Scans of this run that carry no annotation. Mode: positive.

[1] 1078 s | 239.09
111.05:13 122.86:20 131.07:29 136.89:8 150.97:9 162.95:9 169.04:15 179.13:23 180.36:34 181.09:60 181.83:11 183.07:27 191.40:8 193.04:22 195.12:18 197.19:59 203.10:16 205.96:37 207.14:90 208.11:33 209.08:63 210.51:12 211.26:27 219.17:23 220.80:100 223.04:38 224.30:14 230.40:10

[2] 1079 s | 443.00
177.15:11 223.29:9 281.30:6 327.42:7 345.05:7 353.36:6 364.73:6 366.25:9 368.22:9 369.27:9 383.23:9 385.45:9 398.45:9 399.22:6 406.15:15 407.18:23 410.31:21 411.19:100 414.02:14 415.31:7 422.35:10 424.21:72 425.27:89 428.72:71 431.18:6 433.45:21 441.46:8 443.31:6

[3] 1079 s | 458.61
223.32:16 265.06:16 271.19:21 277.86:18 286.27:14 322.29:21 338.33:20 355.24:25 359.26:19 360.27:18 361.76:31 367.20:13 370.35:13 396.27:13 397.30:23 398.58:18 399.25:41 401.46:14 404.32:16 413.41:24 415.26:40 422.41:22 426.24:24 427.19:60 428.07:24 440.30:100 441.30:61 444.34:20

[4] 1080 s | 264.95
163.03:3 179.18:3 181.00:4 187.14:4 189.02:2 190.98:4 192.96:2 197.00:3 201.14:5 205.07:3 207.05:8 209.07:12 215.06:4 218.96:9 232.48:7 233.09:100 237.15:3 246.32:8 247.17:27 250.79:36

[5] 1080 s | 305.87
175.08:6 189.00:3 194.81:3 198.99:4 213.03:4 216.82:3 229.22:2 233.03:7 246.92:2 248.30:3 251.18:7 254.53:3 259.18:4 261.27:2 262.15:5 269.24:14 273.88:100 277.02:2 282.35:3 284.07:3 287.33:29 288.31:13 290.32:5 291.76:14 296.17:7 297.02:6 297.75:3

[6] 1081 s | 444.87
177.12:7 223.42:3 250.98:10 253.11:4 322.13:3 327.19:7 341.11:6 357.30:4 383.17:18 385.17:4 399.18:3 400.41:4 401.11:22 408.12:12 409.13:7 411.10:3 412.18:100 413.16:31 415.21:4 423.04:6 426.11:40 427.22:49 428.16:4 429.05:33 429.91:50 430.87:9 435.67:5 445.07:3

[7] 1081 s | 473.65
247.07:5 277.04:4 279.06:6 311.17:10 327.22:5 337.08:5 341.10:5 342.40:4 354.82:6 367.95:5 385.13:10 397.29:5 413.23:9 415.06:5 425.35:5 427.09:100 428.10:8 429.14:6 432.11:7 441.12:47 442.24:34 443.26:18 444.60:37 455.29:38 456.24:24 457.41:13 458.38:12 459.38:9

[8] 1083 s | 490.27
283.07:18 292.19:11 295.24:19 310.05:100 311.06:17 314.08:12 328.09:71 329.28:16 362.38:11 372.94:14 416.07:16 423.61:11 431.21:15 443.46:14 444.32:11 445.17:52 446.26:11 448.38:10 449.21:72 453.76:13 456.49:22 457.37:11 458.23:21 459.73:15 471.25:77 472.21:69 473.35:47 474.99:15

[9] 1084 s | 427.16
200.05:2 214.98:53 232.97:100 250.75:20 365.15:10 383.09:60 400.00:3 400.63:5 409.05:17

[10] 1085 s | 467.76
220.12:6 254.20:4 273.05:12 305.09:96 306.19:10 321.21:5 349.46:4 361.01:4 377.22:4 379.19:6 380.60:5 398.01:5 399.48:6 405.16:11 406.57:5 407.44:7 409.18:11 420.00:7 421.13:5 423.01:18 427.14:100 431.26:9 435.19:16 443.91:7 444.72:24 449.28:67 450.20:13 451.67:13

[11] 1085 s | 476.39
246.15:5 247.30:5 261.04:6 283.17:10 330.15:6 340.38:5 347.24:5 349.20:5 356.86:5 378.60:6 396.44:5 419.36:4 429.22:7 430.28:4 433.34:5 440.19:5 442.93:4 444.07:100 445.24:6 454.64:6 457.13:5 458.25:25 459.19:40 460.47:10 461.22:5 461.98:11 466.80:15 476.48:8

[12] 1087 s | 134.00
77.93:25 100.81:4 101.95:13 103.68:2 105.07:10 105.93:100 115.94:3 133.99:16

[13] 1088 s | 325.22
130.81:24 162.86:4 173.21:4 195.11:3 197.06:6 211.02:4 223.21:3 224.97:3 233.00:15 237.09:15 251.03:14 263.22:5 265.15:14 266.08:3 267.13:17 278.30:4 280.04:3 281.29:4 287.54:3 288.69:3 292.01:7 293.05:100 306.20:7 307.23:61 308.18:4 309.30:6 310.30:15 311.02:10

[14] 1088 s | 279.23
165.12:3 177.10:6 191.01:10 195.11:3 200.94:3 209.19:3 215.18:3 217.09:8 219.08:13 221.12:17 233.07:100 234.07:7 235.00:33 236.16:11 237.28:4 238.00:6 243.07:4 247.09:9 249.03:8 249.88:5 250.90:24 252.28:5 256.42:4 261.18:17 262.16:4 264.05:3 269.16:4 279.06:9

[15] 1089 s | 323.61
191.11:4 193.33:7 197.09:7 209.13:6 225.37:4 232.99:22 235.20:26 239.11:19 248.89:6 254.99:6 263.14:18 264.10:9 265.16:26 277.15:23 278.25:10 279.13:10 287.02:7 289.78:5 291.06:100 291.99:95 294.29:4 300.99:5 305.09:53 306.22:24 308.74:22 309.35:6 309.97:14 314.68:5

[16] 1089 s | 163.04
89.12:5 90.86:2 104.85:10 105.97:3 106.99:12 120.04:4 121.03:10 130.92:14 132.17:11 132.98:22 135.02:30 135.84:2 144.96:100 148.84:3 163.12:17

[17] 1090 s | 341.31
122.95:9 181.04:40 183.03:23 193.17:9 197.05:10 209.04:100 211.12:6 222.95:6 235.15:7 237.17:6 238.21:7 253.17:30 265.02:11 267.13:14 275.31:6 279.02:6 281.10:17 283.24:20 290.96:6 297.12:6 304.99:7 309.18:61 311.12:8 314.00:12 323.11:79 324.06:7 331.86:6 340.95:8

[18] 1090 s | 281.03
123.01:2 177.02:6 193.11:12 206.98:3 221.05:6 223.11:4 225.24:3 231.06:2 234.06:7 235.04:5 237.24:3 238.05:2 245.02:2 247.92:2 249.08:100 262.04:6 263.17:10 264.39:4 265.08:12 266.83:43

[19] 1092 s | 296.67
123.00:8 181.19:21 208.34:18 209.10:23 223.04:32 235.31:10 236.32:7 237.11:57 238.05:25 239.09:60 243.33:10 251.12:31 252.09:10 253.15:9 255.48:13 261.34:11 264.13:34 265.15:65 267.06:17 268.12:16 269.03:15 278.36:46 279.08:100 280.41:29 281.18:12 283.05:10 286.83:8 296.66:7

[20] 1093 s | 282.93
122.92:9 135.03:15 139.00:8 149.08:15 163.21:16 164.90:8 197.12:14 207.07:9 209.08:30 213.15:9 214.57:8 222.36:13 223.18:9 224.09:11 225.13:44 237.36:8 239.06:19 240.87:15 247.30:36 249.46:8 250.23:68 251.08:89 254.68:16 259.94:9 264.29:20 265.24:100 267.26:20 268.23:44

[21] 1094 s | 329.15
122.97:24 137.06:48 138.01:8 181.11:44 182.98:45 197.12:26 199.14:12 227.22:7 237.24:8 239.17:16 241.22:10 255.14:100 260.98:7 269.10:16 270.14:10 284.43:7 286.53:9 287.18:9 296.16:11 297.14:57 299.19:10 300.28:14 303.25:13 306.49:7 310.23:38 311.13:50 312.02:14 329.34:8

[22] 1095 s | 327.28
123.01:11 133.03:10 153.14:12 181.09:17 197.03:15 215.13:25 224.34:13 227.15:10 232.87:18 253.22:12 261.52:11 263.07:12 267.01:30 268.07:13 269.17:32 270.19:12 277.36:14 281.01:42 295.07:100 298.93:18 300.26:10 306.00:23 309.14:74 310.25:20 310.95:11 313.34:17 319.15:10 326.95:29

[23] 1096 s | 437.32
287.36:3 293.16:16 309.19:4 311.14:4 329.19:4 335.16:6 336.51:3 348.97:4 351.08:3 352.47:3 365.20:3 368.98:3 375.25:100 376.53:14 377.20:23 378.78:14 391.05:29 392.08:4 393.32:7 394.26:4 401.13:8 405.23:14 416.81:4 418.25:3 419.32:17 420.31:12 428.26:4 437.38:17

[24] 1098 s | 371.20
261.16:2 283.16:5 304.52:3 311.07:3 313.15:3 324.38:2 325.27:3 338.61:3 339.23:13 341.00:2 352.55:4 353.29:10 355.11:100

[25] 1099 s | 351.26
176.97:13 191.13:8 193.06:18 201.24:14 207.05:12 209.16:14 233.24:10 234.87:9 239.31:9 249.15:23 251.34:13 261.39:10 263.33:26 270.26:17 277.06:7 279.20:8 282.58:18 286.39:9 289.08:19 291.16:64 293.03:100 306.29:10 307.17:15 309.39:9 319.14:48 323.18:11 333.35:99 334.14:10

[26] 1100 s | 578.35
265.09:7 279.44:4 308.98:8 349.74:3 353.27:4 355.31:6 366.62:6 391.48:7 393.34:3 397.08:3 399.19:19 411.24:4 429.42:5 441.61:4 492.83:3 496.60:5 501.59:4 516.82:4 517.76:4 519.65:4 533.47:3 543.16:4 545.12:3 547.32:8 550.41:3 559.24:3 560.79:26 561.41:100

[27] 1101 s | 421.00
249.10:21 306.32:23 308.04:20 315.61:20 330.69:18 344.30:26 351.38:30 353.04:26 354.66:31 361.19:33 363.24:62 374.27:20 375.19:40 377.28:51 385.68:23 387.59:20 388.54:49 389.44:41 391.15:36 392.44:75 393.48:19 402.27:44 403.45:100 406.44:29 411.94:49 412.89:19 415.10:41 421.30:82

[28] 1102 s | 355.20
197.03:3 201.12:3 209.13:3 219.24:5 223.14:5 225.01:6 237.61:2 253.07:2 263.03:4 267.03:100 267.94:2 269.15:3 279.19:2 281.11:6 284.96:25 295.21:8 297.20:4 305.21:4 309.18:9 311.19:3 323.07:16 325.19:6 327.23:3 333.37:2 337.04:36 338.38:4 339.22:13

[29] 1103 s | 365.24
163.12:5 185.00:92 203.08:100 228.01:4 230.21:5 248.87:4 263.26:5 277.32:13 280.99:9 282.21:4 289.61:5 297.12:11 305.05:33 306.01:6 307.18:32 319.15:23 321.21:14 329.14:6 333.09:14 334.25:5 335.14:4 337.12:8 345.12:4 346.52:21 347.22:50 348.09:7 356.10:16 365.12:5

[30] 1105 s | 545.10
361.10:14 363.09:13 383.32:14 391.24:100 392.12:13 394.22:12 395.32:11 399.29:10 414.28:11 416.30:11 441.17:11 459.36:15 481.04:20 487.27:33 499.35:39 500.54:14 506.74:10 512.86:20 513.63:31 514.74:16 516.38:14 522.26:22 525.04:12 526.26:38 527.23:58 529.51:18 536.30:25 537.23:13

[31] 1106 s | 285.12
95.07:11 137.10:13 153.01:12 188.12:10 194.78:15 197.08:100 200.17:20 211.06:85 212.97:13 216.90:19 225.16:19 226.14:12 227.17:31 228.37:19 231.07:11 238.18:11 239.08:43 241.03:12 249.17:19 253.11:75 254.53:25 255.25:9 257.13:47 266.25:24 267.14:90 267.95:15 269.13:20 276.11:26

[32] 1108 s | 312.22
139.01:11 192.12:18 194.21:12 197.05:14 201.11:17 205.96:11 229.25:16 240.82:11 250.27:20 251.07:19 252.10:26 253.23:55 254.09:25 255.13:43 256.50:60 266.21:29 276.13:12 279.21:24 280.11:100 283.03:25 284.05:16 293.32:64 294.18:58 295.05:22 298.05:38 298.71:10 303.46:52 312.32:14

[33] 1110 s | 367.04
203.09:18 204.02:11 209.11:22 213.96:12 231.61:8 265.28:17 267.23:16 277.02:12 279.08:26 285.08:10 289.31:13 293.26:20 295.42:12 307.14:56 308.69:33 309.32:55 319.68:18 321.16:31 323.22:53 331.21:22 335.18:41 345.84:10 347.01:24 348.27:31 349.27:100 350.42:9 357.16:8 367.11:9

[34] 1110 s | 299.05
123.00:8 136.98:26 177.21:11 181.06:12 189.13:13 197.28:12 211.03:34 217.44:9 223.04:10 225.08:20 227.11:11 235.03:13 238.08:21 239.05:42 240.46:23 248.92:8 253.10:30 255.28:32 257.17:10 263.03:15 266.19:43 267.14:72 268.10:10 269.01:24 271.18:36 280.16:28 281.07:100 283.04:39

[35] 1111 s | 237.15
80.93:3 97.03:3 115.03:5 123.04:46 137.07:9 149.00:3 152.00:3 153.06:6 164.10:3 169.00:7 173.21:4 177.09:9 179.04:56 180.12:12 181.03:12 191.18:10 195.15:22 201.12:11 205.07:60 207.04:100 208.11:16 209.16:16 218.06:6 219.10:73 220.96:8 222.10:8 222.98:20 237.18:18

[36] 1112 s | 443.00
248.99:12 253.17:13 264.09:20 284.72:28 291.03:11 297.04:20 325.08:26 340.43:11 369.19:28 375.10:36 382.30:12 383.28:15 384.82:54 396.02:24 397.18:22 400.40:12 407.37:21 410.26:36 411.45:32 412.26:17 414.53:12 415.49:13 418.08:17 424.14:52 425.25:100 426.73:15 427.57:16 433.72:29

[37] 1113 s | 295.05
123.01:15 124.85:2 137.08:4 166.90:2 180.97:13 191.05:2 195.01:2 205.07:2 207.05:8 219.05:6 221.08:6 222.96:2 235.06:20 237.12:100 249.12:2 250.98:6 259.06:4 261.30:3 263.06:15 265.13:4 276.09:5 277.19:36 280.93:5

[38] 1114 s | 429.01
185.29:18 197.13:7 200.97:8 215.00:7 297.15:12 309.16:7 316.07:8 326.26:7 341.09:60 343.14:7 355.31:15 358.65:10 361.18:16 366.48:10 368.27:8 369.34:7 370.97:11 382.23:16 383.15:100 385.29:9 396.17:18 397.23:18 400.10:9 400.90:16 410.28:17 411.21:37 412.57:13 419.98:9

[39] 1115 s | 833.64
641.57:2 682.09:3 701.53:2 707.24:3 711.79:3 755.61:24 771.55:6 773.56:35 774.63:2 775.32:3 797.10:3 815.51:100 816.62:6 833.65:33

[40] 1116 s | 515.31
242.15:11 253.22:9 289.38:8 347.19:8 348.60:8 357.29:9 361.15:100 362.13:14 367.51:10 369.09:41 370.61:15 389.32:8 446.53:8 454.29:8 457.15:25 469.14:28 470.17:10 471.22:13 479.33:9 482.11:12 483.16:19 485.12:20 485.83:10 494.16:9 497.23:53 498.04:15 506.58:22 515.30:20

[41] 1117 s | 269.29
123.01:14 137.01:8 151.09:5 165.19:8 169.13:8 180.85:14 188.14:5 194.21:8 195.09:13 197.05:11 200.70:5 207.13:9 209.13:61 211.12:24 213.10:13 223.00:11 225.05:6 226.65:5 233.26:17 237.07:100 238.03:7 240.26:21 241.25:6 248.08:6 251.12:96 252.65:9 255.08:10 260.19:7

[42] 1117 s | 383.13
211.23:9 219.20:10 223.12:9 237.17:9 251.17:16 253.22:12 263.05:20 264.82:12 280.26:20 293.15:10 294.30:10 295.34:17 308.04:15 309.24:21 322.53:27 323.29:62 324.47:15 325.35:43 336.20:19 338.18:16 339.08:11 350.52:24 351.17:62 364.27:52 365.31:100 365.98:13 367.23:16 372.16:11

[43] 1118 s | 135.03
78.86:3 92.96:12 102.91:22 106.99:100 116.88:52 118.95:4 134.95:6

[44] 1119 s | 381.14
192.94:14 209.09:10 219.21:9 229.15:9 235.16:10 244.33:12 252.95:13 262.10:11 263.09:12 267.23:13 275.41:10 293.24:25 306.31:10 307.26:12 321.23:35 323.21:69 334.48:12 335.17:32 336.61:25 337.27:10 345.00:24 348.27:23 349.17:28 352.34:13 358.52:15 362.14:12 363.30:100 372.81:14

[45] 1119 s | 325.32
162.96:14 179.01:7 180.86:6 197.09:14 201.20:8 207.04:7 209.11:8 214.99:6 237.11:18 250.16:8 251.15:22 258.12:6 261.01:6 263.09:9 265.21:21 267.04:31 278.95:21 279.63:6 281.21:6 289.17:11 293.13:57 294.22:7 297.00:8 303.04:7 307.15:100 308.27:12 310.08:5 324.94:21

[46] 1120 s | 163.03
88.97:3 93.03:3 104.99:12 106.00:7 106.90:8 120.98:14 131.02:18 132.17:6 133.03:30 134.92:23 144.98:100 149.07:7 163.00:8

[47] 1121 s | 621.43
203.06:5 381.37:50 382.30:4 398.43:4 441.31:100 442.41:16 452.50:4 453.38:5 459.20:5 470.48:18 471.56:2 488.48:6 501.48:3 505.05:3 548.50:5 549.51:2 560.87:8 561.50:86 562.40:22 564.31:2 584.93:4 589.04:3 601.78:2 602.51:11 603.64:7

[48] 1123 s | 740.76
259.07:3 281.17:4 293.38:4 377.31:4 471.05:3 471.72:5 512.71:6 513.54:4 530.53:30 531.64:7 548.35:26 549.42:14 604.53:3 608.41:3 609.28:4 625.06:4 627.51:4 628.69:3 645.50:4 662.52:52 663.66:25 680.58:100 681.61:34 696.28:7 722.66:7 723.77:4 724.68:4 725.39:3

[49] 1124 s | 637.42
383.22:18 413.29:22 457.45:23 484.37:16 485.73:18 505.23:41 519.04:16 551.66:17 556.52:37 561.96:22 568.08:24 569.53:20 577.74:27 579.50:30 590.87:69 593.08:17 594.19:30 600.70:37 604.57:21 606.56:19 618.30:41 619.32:66 620.46:29 621.31:29 622.81:26 628.68:100 631.42:21 637.43:18

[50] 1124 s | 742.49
531.66:3 532.56:7 549.51:2 550.48:6 663.91:8 664.57:23 681.76:16 682.55:100

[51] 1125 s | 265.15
123.02:6 134.83:6 151.08:5 154.98:17 163.07:7 191.13:18 192.84:7 204.93:20 206.02:18 207.11:33 209.23:38 218.94:20 219.89:6 221.18:45 223.06:10 229.15:13 233.13:55 236.13:11 237.25:15 242.77:9 246.31:11 247.14:100 248.02:5 249.03:4 250.02:14 250.77:4 255.48:21 265.04:5

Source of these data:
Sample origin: Actaea racemosa
Acquired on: LTQ XL
Sample: material: commercial supplement
Data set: Analysis of botanicals and botanical supplements by LC-MS/MS-based molecular networking: approaches for annotating plant metabolites and authentication
Repository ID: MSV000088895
